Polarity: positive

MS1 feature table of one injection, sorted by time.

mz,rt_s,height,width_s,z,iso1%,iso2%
186.958,6,3.6e1,5,-,-,-
118.942,24,3.8e1,5,-,-,-
145.931,25,3.8e1,19,-,-,-
102.013,25,3.6e1,14,-,-,-
118.945,29,4.3e1,5,-,-,-
117.939,29,3.9e1,6,-,-,-
135.947,30,4.2e1,11,-,-,-
143.961,31,4.5e1,29,-,-,-
117.937,38,3.4e1,7,-,-,-
186.958,40,3.8e1,4,-,-,-
112.115,40,5.4e1,3,-,-,-
118.945,40,4.8e1,6,-,-,-
129.141,42,7.7e1,5,-,-,-
542.867,43,1.5e2,4,-,-,-
427.893,43,1.3e2,3,-,-,-
526.893,43,1.2e2,3,-,-,-
657.843,43,1.0e2,3,-,-,-
313.921,43,7.2e1,3,-,-,-
133.001,43,6.2e1,4,-,-,-
401.900,43,5.0e1,4,-,-,-
152.040,43,4.6e1,4,-,-,-
660.835,43,3.7e1,3,-,-,-
754.827,43,3.4e1,3,-,-,-
410.914,43,1.5e2,5,-,-,-
383.925,43,1.5e2,3,-,-,-
183.966,43,1.5e2,3,-,-,-
655.848,43,1.5e2,4,-,-,-
184.963,43,1.4e2,4,-,-,-
214.916,43,1.3e2,4,1,13,-
556.846,43,1.3e2,4,1,58,-
428.890,43,1.2e2,4,-,-,-
412.917,43,1.2e2,4,-,-,-
400.904,43,1.1e2,3,-,-,-
670.822,43,1.0e2,4,-,-,-
524.892,43,9.7e1,3,-,-,-
541.871,43,9.3e1,3,-,-,-
100.026,43,9.1e1,4,-,-,-
314.924,43,8.4e1,3,-,-,-
296.943,43,8.3e1,3,-,-,-
123.044,43,7.8e1,3,-,-,-
110.314,43,7.2e1,3,-,-,-
450.882,43,7.0e1,3,-,-,-
105.005,43,6.7e1,4,-,-,-
527.889,43,6.6e1,3,-,-,-
528.873,43,6.5e1,3,-,-,-
612.871,43,6.5e1,4,-,-,-
468.874,43,5.9e1,3,-,-,-
265.931,43,5.5e1,4,-,-,-
149.955,43,5.2e1,3,-,-,-
900.765,43,4.7e1,3,-,-,-
255.938,43,4.6e1,4,-,-,-
680.816,43,4.5e1,4,-,-,-
659.830,43,4.4e1,4,-,-,-
156.017,43,4.3e1,3,-,-,-
224.909,43,4.3e1,4,-,-,-
116.987,43,4.3e1,3,-,-,-
267.931,43,4.2e1,2,-,-,-
899.769,43,3.5e1,4,-,-,-
682.800,43,3.4e1,3,-,-,-
442.868,44,1.5e2,4,-,-,-
270.948,44,9.9e1,4,-,-,-
415.867,44,9.3e1,4,-,-,-
411.918,44,9.2e1,4,-,-,-
672.818,44,9.0e1,4,1,59,42
110.266,44,9.0e1,3,-,-,-
328.896,44,8.1e1,3,-,-,-
525.894,44,6.6e1,4,-,-,-
626.855,44,5.3e1,4,-,-,-
769.818,44,4.6e1,3,-,-,-
529.866,44,3.9e1,3,-,-,-
222.911,44,5.3e1,3,-,-,-
132.135,45,4.8e1,2,-,-,-
209.012,47,1.1e2,2,-,-,-
526.748,47,9.2e1,2,-,-,-
374.805,47,1.6e2,3,-,-,-
291.852,47,1.4e2,3,-,-,-
294.844,47,1.2e2,3,-,-,-
1074.397,48,1.0e2,2,-,-,-
1210.331,48,8.5e1,2,-,-,-
921.501,48,5.9e1,3,-,-,-
196.050,49,1.5e2,3,-,-,-
222.033,50,1.1e2,2,-,-,-
275.847,50,1.1e2,2,-,-,-
376.799,50,9.7e1,2,-,-,-
381.075,50,9.3e1,3,-,-,-
133.063,50,8.5e1,4,-,-,-
184.072,51,4.3e1,3,-,-,-
105.114,51,1.3e2,4,-,-,-
104.358,51,1.0e2,2,-,-,-
320.961,51,3.4e1,3,-,-,-
149.069,51,3.4e1,4,-,-,-
214.060,52,1.2e2,3,-,-,-
102.055,52,6.3e1,4,-,-,-
120.067,52,4.9e1,4,-,-,-
301.043,53,1.0e2,5,-,-,-
457.117,53,6.5e1,2,-,-,-
591.027,53,6.1e1,3,-,-,-
235.094,55,4.4e1,5,-,-,-
725.174,55,1.1e2,3,-,-,-
1203.195,55,4.2e1,3,-,-,-
